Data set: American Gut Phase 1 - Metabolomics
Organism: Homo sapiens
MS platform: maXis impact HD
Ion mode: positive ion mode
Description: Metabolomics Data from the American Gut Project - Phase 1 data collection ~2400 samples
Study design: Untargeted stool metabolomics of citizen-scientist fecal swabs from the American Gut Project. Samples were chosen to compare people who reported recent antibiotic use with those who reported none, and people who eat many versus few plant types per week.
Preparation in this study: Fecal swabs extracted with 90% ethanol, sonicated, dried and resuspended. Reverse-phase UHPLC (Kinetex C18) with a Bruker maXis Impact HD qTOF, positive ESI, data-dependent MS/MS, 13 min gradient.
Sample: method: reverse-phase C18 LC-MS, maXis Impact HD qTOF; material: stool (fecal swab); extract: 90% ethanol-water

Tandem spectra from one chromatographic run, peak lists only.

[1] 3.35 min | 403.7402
395.7281,21; 395.2264,56; 392.7516,9; 385.2382,8;
384.7397,13; 384.2380,23; 276.1556,12; 265.1649,11;
254.1446,15; 243.1515,6; 233.0691,5; 232.1288,19;
221.1366,19; 210.1160,27; 199.1244,9; 188.1030,31;
178.1186,5; 177.1123,38; 166.0908,39; 155.0990,14;
144.0768,29; 134.0901,6; 133.0858,93; 124.0818,13;
102.0686,8; 90.0637,6; 89.0603,100; 87.0453,6

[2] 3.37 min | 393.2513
384.7443,3; 384.2394,15; 243.1516,10; 221.1390,19;
210.1183,5; 199.1256,15; 188.1035,14; 177.1125,47;
166.0899,13; 155.0993,16; 146.0908,6; 144.0772,12;
134.0889,4; 133.0855,74; 131.0713,4; 124.0798,10;
102.0677,9; 89.0596,100; 87.0449,9; 80.0548,7

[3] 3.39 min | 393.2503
384.7396,4; 384.2325,7; 362.2212,8; 309.1897,4;
299.0728,3; 276.1495,3; 265.1611,9; 243.1517,13;
221.1405,38; 210.1231,3; 199.1250,19; 188.1032,17;
177.1120,33; 166.0913,14; 155.0986,32; 146.0944,4;
144.0759,5; 133.0850,79; 111.0733,3; 103.0737,4;
103.0369,6; 102.0678,11; 90.0643,5; 89.0599,100;
87.0452,7; 80.0541,11

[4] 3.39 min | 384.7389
363.0289,4; 294.9902,4; 273.1306,3; 243.1361,5;
235.0643,3; 221.1357,13; 200.1000,3; 199.1273,13;
193.1222,3; 191.1391,3; 177.1128,62; 169.0430,3;
155.1003,35; 146.0973,9; 141.0685,3; 136.0789,4;
135.0838,4; 133.0855,76; 131.0691,8; 124.0826,10;
115.0795,3; 111.0763,5; 102.0665,10; 89.0602,100;
87.0456,10; 80.0551,13; 75.0673,3

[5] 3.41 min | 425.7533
418.2442,8; 417.7400,27; 417.2392,66; 414.7654,15;
406.7541,16; 406.2497,26; 384.2318,6; 309.1903,5;
298.1719,6; 283.1740,6; 276.1536,8; 265.1649,8;
254.1425,11; 243.1500,10; 232.1278,22; 221.1399,28;
210.1173,30; 199.1256,16; 188.1048,29; 178.1159,5;
177.1114,55; 166.0900,42; 144.0783,29; 134.0887,9;
133.0856,100; 102.0683,9; 89.0598,99; 80.0542,7

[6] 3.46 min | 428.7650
418.2372,4; 283.1759,4; 265.1679,8; 243.1569,3;
221.1385,21; 219.1292,4; 200.1328,4; 199.1239,20;
187.1190,6; 186.1198,6; 178.1136,4; 177.1112,49;
175.0997,5; 168.1058,5; 164.1039,5; 163.0985,4;
155.0990,32; 146.0941,24; 134.0888,4; 133.0847,100;
131.0694,4; 124.0810,19; 111.0703,4; 102.0668,27;
90.0636,7; 89.0593,94; 87.0451,7; 80.0544,20

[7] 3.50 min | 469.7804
461.7687,27; 461.2661,44; 459.2876,12; 458.7889,25;
451.2823,11; 450.7763,12; 450.2771,38; 417.2287,6;
287.1761,6; 276.1544,18; 265.1624,13; 254.1431,23;
243.1471,7; 232.1319,22; 221.1366,14; 210.1195,13;
199.1275,15; 188.1028,20; 177.1120,57; 175.0990,6;
166.0895,30; 155.0974,12; 144.0783,17; 133.0853,100;
124.0826,11; 102.0667,11; 90.0632,7; 89.0598,94

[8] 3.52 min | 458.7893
457.2323,4; 450.7799,5; 450.2777,7; 353.2173,5;
265.1660,11; 243.1519,15; 221.1385,16; 200.1307,4;
199.1261,21; 195.1207,4; 188.1000,4; 178.1136,6;
177.1131,50; 168.1088,5; 166.0911,9; 155.0993,16;
146.0937,4; 134.0882,6; 133.0867,100; 102.0668,10;
89.0597,65; 87.0451,8; 80.0553,3

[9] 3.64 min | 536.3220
533.3411,15; 528.3138,16; 527.3017,54; 525.8386,14;
525.3262,14; 524.8340,30; 397.2199,9; 394.2176,10;
309.1916,9; 261.1395,10; 255.0645,10; 254.1395,12;
243.1494,14; 232.1309,16; 221.1393,51; 210.1157,25;
199.1241,17; 195.0918,11; 193.0504,16; 188.1057,14;
177.1123,100; 166.0892,30; 144.0778,19; 133.0854,95;
131.0711,16; 107.0679,10; 89.0595,85; 80.0542,16

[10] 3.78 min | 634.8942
634.8995,20; 633.3382,25; 631.3506,13; 626.8793,16;
613.3945,11; 604.3691,6; 548.1555,6; 355.1501,6;
354.2108,7; 353.2229,10; 340.7236,6; 296.1932,9;
289.1675,7; 287.1729,9; 265.1608,8; 252.1678,13;
243.1515,13; 221.1363,8; 199.1264,12; 179.1246,9;
178.1167,9; 177.1127,62; 155.0987,23; 144.0772,15;
133.0858,100; 131.0761,8; 124.0847,6; 89.0599,98

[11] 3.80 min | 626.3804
624.0450,15; 623.8740,6; 623.0337,100; 622.9650,5;
615.3633,7; 606.3159,5; 559.0155,5; 541.0056,7;
539.9982,5; 301.1508,5; 287.9573,4; 270.9317,5;
269.9368,7; 265.1638,6; 247.9317,5; 245.9347,5;
243.1549,5; 221.1357,7; 208.1256,4; 199.1252,6;
177.1138,17; 175.0934,8; 167.0868,5; 146.0968,5;
133.0853,22; 124.0817,5; 102.0706,9; 89.0597,37

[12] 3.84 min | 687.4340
687.4330,100; 684.3577,6; 681.8973,9; 681.4250,12;
681.3983,9; 679.4196,28; 678.9172,45; 670.3992,7;
658.1423,5; 657.3701,6; 533.7283,5; 457.0877,6;
435.2234,6; 400.2960,5; 298.1682,5; 281.9734,5;
265.1646,5; 221.1402,5; 180.1128,4; 177.1123,21;
155.0989,7; 144.0775,6; 135.1154,4; 133.0837,41;
102.0702,5; 89.0609,34; 87.0451,13; 81.0706,4

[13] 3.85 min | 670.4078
670.4049,32; 668.3995,43; 667.9100,53; 667.2440,14;
663.9099,12; 659.9537,14; 659.8828,20; 659.3972,16;
619.0396,14; 615.3632,13; 566.6834,11; 463.9530,13;
441.2280,15; 428.9201,12; 362.7308,12; 307.1772,11;
243.1524,28; 221.1415,24; 199.1231,29; 177.1130,34;
161.1135,16; 155.0760,13; 134.0880,14; 133.0851,100;
124.0812,16; 102.0704,20; 89.0601,80; 87.0418,18

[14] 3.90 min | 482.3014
479.2666,18; 465.2834,12; 461.2506,23; 419.2177,10;
265.1674,10; 257.1144,9; 247.1721,9; 243.1450,9;
221.1398,45; 210.1192,9; 199.1225,17; 188.1066,17;
185.7821,12; 177.1124,76; 166.0900,14; 164.1058,10;
155.1007,28; 151.0692,9; 146.0933,35; 144.0749,21;
134.0891,16; 133.0852,68; 124.0818,34; 111.0735,18;
103.0736,12; 102.0684,35; 89.0594,100; 87.0454,21

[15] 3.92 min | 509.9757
507.2541,11; 497.2868,26; 481.4755,11; 309.1881,13;
281.1662,11; 276.1524,14; 272.8285,10; 254.1419,25;
249.7897,12; 239.1537,11; 232.1309,12; 221.1355,79;
215.1310,24; 188.1091,14; 179.1331,11; 178.1152,14;
177.1091,66; 168.1045,11; 167.0937,13; 166.0889,30;
166.0693,11; 155.1012,28; 146.0925,12; 144.0781,18;
133.0849,100; 131.0663,14; 89.0596,100; 87.0425,12

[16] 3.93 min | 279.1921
279.1918,100; 258.9173,5; 253.0529,6; 245.1818,10;
218.9734,6; 214.9445,5; 214.0443,5; 212.9983,7;
201.0419,4; 199.1729,7; 149.0248,5; 141.1285,7;
137.0547,6

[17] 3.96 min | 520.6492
490.7550,8; 467.2826,7; 458.1450,7; 443.6994,7;
399.1536,9; 352.1031,7; 295.1894,10; 293.1680,8;
252.1601,7; 246.1428,7; 243.1600,7; 240.1523,7;
234.9307,6; 223.1610,9; 222.1354,13; 221.1394,15;
212.1347,7; 199.1262,31; 188.1022,10; 177.1124,78;
155.1002,35; 146.0922,14; 133.0850,70; 131.0687,10;
124.0779,17; 102.0676,27; 89.0597,100; 80.0545,19

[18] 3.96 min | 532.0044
475.7732,13; 321.6839,14; 308.9973,12; 302.1785,14;
265.1678,15; 261.9393,12; 258.1559,12; 243.1555,14;
239.1132,16; 232.1246,17; 230.1544,11; 221.1437,15;
219.1140,12; 211.1136,16; 197.0856,17; 188.1013,37;
178.1138,15; 177.1118,71; 166.0864,13; 164.1047,14;
146.0925,21; 134.0836,13; 133.0877,49; 124.0812,17;
102.0679,11; 90.0652,17; 89.0597,100; 87.0428,18

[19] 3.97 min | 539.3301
535.3091,8; 534.9420,9; 365.1673,8; 326.8586,9;
323.8407,13; 309.6931,9; 301.8403,14; 298.1692,13;
276.1606,17; 254.1472,11; 243.1529,11; 235.7951,13;
230.1457,15; 221.1389,19; 215.1256,14; 215.1028,9;
210.1154,13; 199.1206,10; 190.1219,12; 188.1084,10;
177.1127,19; 166.0903,16; 155.1086,9; 144.0738,9;
133.0872,100; 117.0916,14; 102.0678,12; 89.0606,48

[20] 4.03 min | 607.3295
607.3257,100; 605.3548,13; 605.2953,10; 604.3319,13;
600.5609,10; 593.7047,8; 592.9886,10; 590.8544,8;
584.2213,11; 584.0132,9; 569.0043,11; 555.2611,9;
447.0806,9; 304.1563,7; 299.0158,8; 297.1714,8;
233.7922,10; 223.1052,13; 218.1610,10; 216.1378,10;
177.1181,8; 171.1341,10; 133.0875,20; 115.9627,11;
109.1363,11; 103.9950,7; 101.0626,7; 89.0588,23

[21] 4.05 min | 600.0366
598.0350,25; 594.6877,13; 592.3577,17; 569.3206,10;
545.8500,11; 488.8038,12; 446.7300,11; 375.2224,11;
353.2093,11; 307.0091,13; 265.1591,19; 259.0993,10;
243.1605,20; 242.1655,16; 224.1208,10; 221.1403,29;
199.1243,26; 188.1035,14; 177.1125,82; 155.1002,13;
144.0782,11; 142.0959,10; 138.0696,10; 133.0867,100;
117.0903,10; 102.0676,17; 89.0585,43; 86.1020,10

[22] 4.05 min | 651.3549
651.3610,100; 649.4584,7; 649.3745,9; 648.3976,6;
627.6301,5; 583.4302,4; 568.6282,4; 483.9787,5;
482.8589,4; 467.1575,5; 460.9663,5; 455.3271,5;
440.3242,4; 439.0770,4; 419.2343,5; 373.7164,5;
346.6704,5; 329.1729,4; 305.1440,5; 217.1294,4;
216.1319,5; 213.1457,5; 198.1481,4; 192.8940,4;
190.9150,5; 134.0901,5; 133.0862,9; 113.0549,5

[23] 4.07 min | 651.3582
651.3623,100; 649.6971,7; 649.0126,6; 648.2524,6;
634.3520,10; 631.3037,6; 622.3356,9; 587.0527,7;
533.3345,7; 509.2097,6; 475.3408,6; 382.1373,8;
347.1620,7; 298.9586,7; 268.1612,7; 262.0751,7;
247.1342,6; 205.1287,7; 201.1000,5; 193.1619,6;
189.1615,5; 189.0444,7; 179.0921,6; 165.0943,7;
161.1111,7; 161.0909,8; 143.0762,6; 133.0873,18

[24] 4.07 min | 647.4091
647.4117,29; 645.3769,11; 645.0229,10; 629.3682,30;
611.3615,13; 589.9180,12; 577.5207,10; 550.3177,11;
412.2808,15; 402.9871,13; 396.2608,11; 365.1689,10;
337.2416,11; 305.1543,10; 303.1869,23; 285.1682,10;
262.9642,12; 228.1340,11; 216.1342,19; 215.1271,100;
194.9964,11; 171.1064,11; 157.0967,12; 143.0343,10;
134.1031,9; 133.0884,23; 131.0875,10; 89.0504,11

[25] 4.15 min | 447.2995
445.2139,48; 445.1927,40; 444.2399,37; 429.3020,100;
427.2570,44; 396.2590,35; 389.1558,35; 377.2998,37;
348.1310,39; 322.0779,47; 297.1448,40; 291.0727,48;
289.1293,39; 286.0763,52; 278.9935,44; 274.1761,42;
273.1479,34; 264.3251,48; 252.0319,37; 237.0177,40;
223.1042,34; 203.1097,39; 183.0903,61; 177.1143,47;
157.1007,40; 147.1221,40; 126.0904,53; 86.0997,55

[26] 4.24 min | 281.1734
281.1730,100; 279.1950,6; 270.0854,6; 249.0191,7;
239.9929,5; 238.0928,8; 232.0859,9; 212.0440,7;
205.1012,5; 201.1664,5; 184.0411,7; 177.1299,9;
155.1400,7; 151.1123,5; 137.1021,8; 105.0689,11;
97.0648,8; 86.0964,7

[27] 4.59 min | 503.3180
503.3185,100; 463.1613,7; 400.2015,6; 391.0540,7;
390.1153,7; 387.2391,7; 385.6517,7; 372.8398,7;
257.1042,6; 254.9696,9; 244.1460,9; 242.2790,11;
231.0293,7; 229.1569,9; 227.1571,6; 221.1391,7;
206.1288,6; 203.1859,10; 191.0537,9; 169.1013,13;
165.0683,12; 145.0166,8; 144.0769,7; 142.1000,11;
131.0794,7; 118.0928,7; 115.9564,7; 106.0738,8

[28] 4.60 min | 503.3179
501.3954,32; 501.2443,29; 500.3214,33; 500.2817,61;
479.5519,35; 468.0655,33; 467.1544,31; 464.3104,35;
456.5186,27; 397.2707,29; 387.8942,44; 383.1050,31;
373.8544,29; 369.2443,32; 347.0852,38; 320.7929,29;
317.1407,45; 299.1217,35; 287.1161,36; 261.1066,36;
250.1857,29; 220.0204,33; 179.1050,31; 172.0222,40;
157.0304,47; 133.0646,29; 119.0870,46; 117.0905,100

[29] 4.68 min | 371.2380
371.2357,100; 369.2009,15; 337.2016,13; 331.0678,6;
330.9596,8; 329.1966,8; 315.1363,6; 311.1379,6;
308.1467,8; 299.2071,8; 299.1609,12; 299.0185,7;
291.9378,6; 282.1416,10; 264.0901,7; 251.9290,7;
246.0920,7; 233.1066,6; 226.0142,9; 215.0799,5;
188.1070,7; 167.1034,6; 165.0877,7; 147.1205,10

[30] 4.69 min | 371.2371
371.2411,100; 369.1842,8; 355.2200,6; 348.9999,8;
337.2112,6; 331.9776,9; 319.2369,7; 309.1697,5;
292.1204,6; 259.9481,9; 239.0990,6; 229.1947,9;
218.1545,11; 207.1242,7; 196.0298,10; 168.0696,6;
137.9834,6; 117.0712,6

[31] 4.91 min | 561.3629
561.3604,100; 559.3332,5; 559.1166,6; 558.3517,8;
558.2957,5; 541.4091,10; 523.2621,4; 477.0725,4;
465.0197,5; 459.3098,5; 455.1609,5; 447.0383,5;
431.1677,5; 397.1241,5; 391.1513,5; 283.8912,5;
269.0189,5; 257.1957,5; 245.1939,5; 235.1704,4;
223.0014,4; 221.0395,4; 194.8863,5; 194.0114,4;
171.1427,8; 159.1906,5; 155.0973,6; 87.0430,5

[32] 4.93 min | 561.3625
561.3578,100; 559.3417,6; 559.2518,9; 558.1971,6;
551.2905,6; 540.2020,7; 534.8081,8; 523.3964,6;
518.8757,6; 506.9788,11; 499.1342,5; 494.3002,6;
483.3102,9; 480.3197,7; 480.2658,5; 479.1997,8;
475.3295,8; 456.2959,5; 367.2719,6; 323.1313,6;
321.1964,6; 284.1513,6; 283.1942,6; 270.9886,5;
177.1174,6; 169.0868,6; 151.9857,5; 93.0708,8

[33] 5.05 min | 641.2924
638.4213,6; 624.0584,6; 622.0526,7; 597.3165,5;
579.5293,8; 575.7726,5; 569.7172,5; 520.0651,9;
500.3374,5; 492.2182,6; 486.7136,6; 486.1835,5;
463.2882,5; 452.0450,5; 450.2002,10; 445.2893,7;
437.2394,12; 345.1191,6; 344.1295,8; 343.1329,100;
325.1597,5; 324.1435,5; 301.2075,5; 295.6870,8;
230.2540,7; 182.0762,5; 178.9280,8; 133.0699,15

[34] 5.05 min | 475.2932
473.7899,19; 473.3101,33; 446.0906,22; 435.1572,28;
431.0960,19; 430.1319,100; 429.2744,19; 421.2327,19;
413.4422,19; 413.1137,18; 412.1320,36; 407.1206,19;
404.1786,19; 397.1003,21; 355.1356,26; 333.1473,17;
328.1888,22; 293.1948,24; 274.9919,23; 239.1857,24;
219.1363,17; 209.9854,17; 199.1532,24; 182.1057,17;
160.1151,22; 135.1178,19; 133.0811,17; 120.0762,24

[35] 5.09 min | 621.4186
621.4177,100; 558.0167,19; 540.0061,48; 477.9912,21;
475.9948,17; 455.9868,17; 415.9690,10; 413.9759,12;
395.9684,8; 393.9696,18; 352.9438,7; 351.9604,13;
331.9563,13; 329.9605,6; 309.9536,10; 291.9389,8;
289.9428,13; 287.9456,6; 285.9509,10; 274.9319,14;
269.9401,9; 267.9420,7; 265.9431,6; 254.9255,9;
247.9325,9; 246.9202,10; 245.9370,16; 227.9277,6

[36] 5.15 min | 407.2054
407.2009,100; 405.3250,6; 389.2130,5; 387.2943,5;
372.2723,8; 371.2156,7; 361.1971,5; 350.2054,7;
347.1839,7; 341.1429,5; 332.1086,9; 329.2108,8;
289.1697,5; 267.1606,10; 257.1620,5; 210.1512,5;
207.1414,8; 199.0752,7; 193.1214,5; 190.1644,8;
177.1600,6; 168.1469,6; 149.1306,10; 145.9769,8;
141.1299,5; 131.0012,5; 97.1012,5; 85.0987,8

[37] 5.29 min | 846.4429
803.1882,6; 704.7635,7; 622.2241,8; 613.7271,7;
603.3093,7; 531.0994,9; 463.2534,6; 451.0397,7;
445.0558,6; 437.1991,43; 437.0166,6; 432.2373,32;
417.2176,13; 416.2109,21; 415.2114,100; 395.2585,7;
381.2367,7; 273.1774,7; 253.1536,9; 246.1147,6;
225.1580,9; 203.1841,7; 190.1334,6; 172.0727,7;
135.0783,33; 131.0595,6; 120.0899,11; 119.0867,88

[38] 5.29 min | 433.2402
429.1630,6; 428.1731,8; 423.1709,11; 423.1013,6;
417.0052,5; 416.2151,15; 415.2114,36; 407.1086,4;
406.1707,9; 405.1672,33; 389.1567,4; 388.1531,7;
387.1550,12; 369.1537,5; 351.1226,6; 282.1345,5;
281.1396,8; 258.9726,5; 230.1370,5; 199.1473,5;
135.0791,41; 133.0649,6; 129.0432,5; 121.0886,5;
120.0900,20; 119.0845,100; 91.0580,7; 89.0607,6

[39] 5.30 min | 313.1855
313.1832,100; 279.2323,5; 272.1518,5; 268.9266,5;
243.1075,9; 238.1285,7; 232.2138,9; 217.0595,17;
207.1160,10; 198.0574,9; 159.0110,8; 121.1037,8;
111.0816,7; 95.0508,7; 91.0532,7; 91.0357,8;
83.0870,6; 81.0712,9

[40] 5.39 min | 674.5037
674.5090,100; 672.4145,9; 672.3607,9; 657.4730,30;
551.3406,14; 467.3591,9; 430.7624,9; 418.2362,8;
359.1411,13; 358.1608,8; 357.1470,33; 349.2901,13;
349.2565,9; 331.2029,11; 310.2046,12; 300.2042,10;
233.1755,17; 231.1628,8; 205.1563,8; 189.1076,8;
183.1713,8; 176.1275,8; 175.1358,10; 131.0693,9;
117.0886,31; 99.0833,9; 97.9922,8; 81.0687,8

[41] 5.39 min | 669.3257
669.3201,7; 651.9895,5; 643.7244,4; 609.8360,6;
608.1265,4; 572.3318,4; 570.1641,5; 562.9941,7;
537.0323,4; 504.3181,6; 367.2592,4; 367.2067,4;
363.2402,3; 361.2037,5; 359.1456,13; 358.1466,11;
357.3251,7; 357.1461,100; 355.2955,4; 343.1280,8;
337.1765,6; 335.1619,5; 276.1523,5; 221.1355,5;
209.1324,6; 134.0966,8; 131.0679,4; 117.0972,5

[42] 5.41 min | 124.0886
124.0866,100; 106.0305,8; 100.9413,6; 99.9472,6

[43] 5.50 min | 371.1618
371.1620,100; 369.3151,12; 356.2596,6; 355.2612,5;
347.2020,7; 346.2045,6; 337.2583,18; 328.2434,8;
327.2692,6; 312.1878,5; 295.2322,5; 261.1827,9;
250.1911,7; 217.1009,7; 216.1925,10; 207.0535,6;
178.1736,6; 173.1348,14; 153.0135,9; 137.0566,7;
133.1095,15; 121.1102,7; 81.0734,10

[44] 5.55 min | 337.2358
337.2387,100; 335.2137,7; 307.2571,8; 303.2956,5;
302.1803,9; 283.1128,6; 249.0253,8; 225.0891,7;
221.1177,7; 219.1064,6; 195.1389,7; 169.1544,7;
159.0657,8

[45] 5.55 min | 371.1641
371.1665,100; 369.3083,7; 369.2671,6; 369.2145,8;
355.2519,5; 328.2014,16; 328.1652,5; 327.2139,13;
326.8081,5; 291.0767,6; 268.2680,8; 267.8929,6;
191.1770,5; 155.1310,5; 109.0987,7

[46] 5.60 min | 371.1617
371.1601,100; 369.2512,8; 369.1615,5; 352.2907,5;
345.2139,5; 335.2755,5; 327.2734,6; 308.8715,4;
304.1519,5; 279.1697,7; 267.8533,4; 252.9203,5;
215.1817,5; 184.2101,6; 177.1262,6; 175.0744,7;
145.0650,6; 124.0842,7; 100.1196,4; 96.0917,11;
93.0719,7

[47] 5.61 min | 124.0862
124.0877,100; 115.9427,5

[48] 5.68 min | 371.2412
371.2417,100; 369.2664,6; 369.1678,5; 368.9736,4;
367.0940,4; 364.9780,6; 351.1819,5; 347.2155,4;
328.1942,5; 317.2438,5; 311.2231,6; 281.2502,6;
255.1371,7; 251.1958,7; 229.9227,6; 228.9931,6;
201.1608,7; 169.0770,7; 137.0906,5; 135.1162,6;
111.1091,8

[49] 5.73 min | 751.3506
751.3588,100; 749.5228,13; 749.4551,10; 749.3339,10;
737.4664,11; 728.3433,11; 712.5579,13; 691.3397,13;
671.3409,11; 633.3237,12; 631.4419,9; 631.3198,13;
571.2845,9; 511.2609,21; 491.3002,9; 449.3075,10;
429.0932,11; 391.2147,11; 365.1566,9; 353.2698,13;
337.2369,13; 328.2455,11; 271.2064,11; 232.1313,13;
159.1120,9; 145.1040,9; 128.0864,11; 105.0669,9

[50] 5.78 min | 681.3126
681.3029,100; 679.3887,8; 671.3564,12; 661.4183,12;
642.3906,10; 639.3671,8; 624.3683,8; 623.3428,8;
621.2817,21; 591.2363,8; 563.3087,9; 441.2176,13;
381.1949,8; 345.4137,10; 341.2169,14; 331.2011,8;
329.2961,10; 306.1865,10; 235.1299,8; 223.1242,8;
219.1770,9; 211.1443,8; 163.1488,10; 147.1161,8;
129.0495,11; 124.0833,12; 106.0740,10; 95.0842,9

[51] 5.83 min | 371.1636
371.1637,100; 369.1940,3; 347.2030,4; 346.2112,8;
345.1623,4; 337.2247,4; 329.2021,3; 328.1929,3;
264.0746,3; 250.1927,5; 249.1887,6; 240.1066,4;
230.1104,3; 171.0139,3; 97.1005,5; 83.0516,4
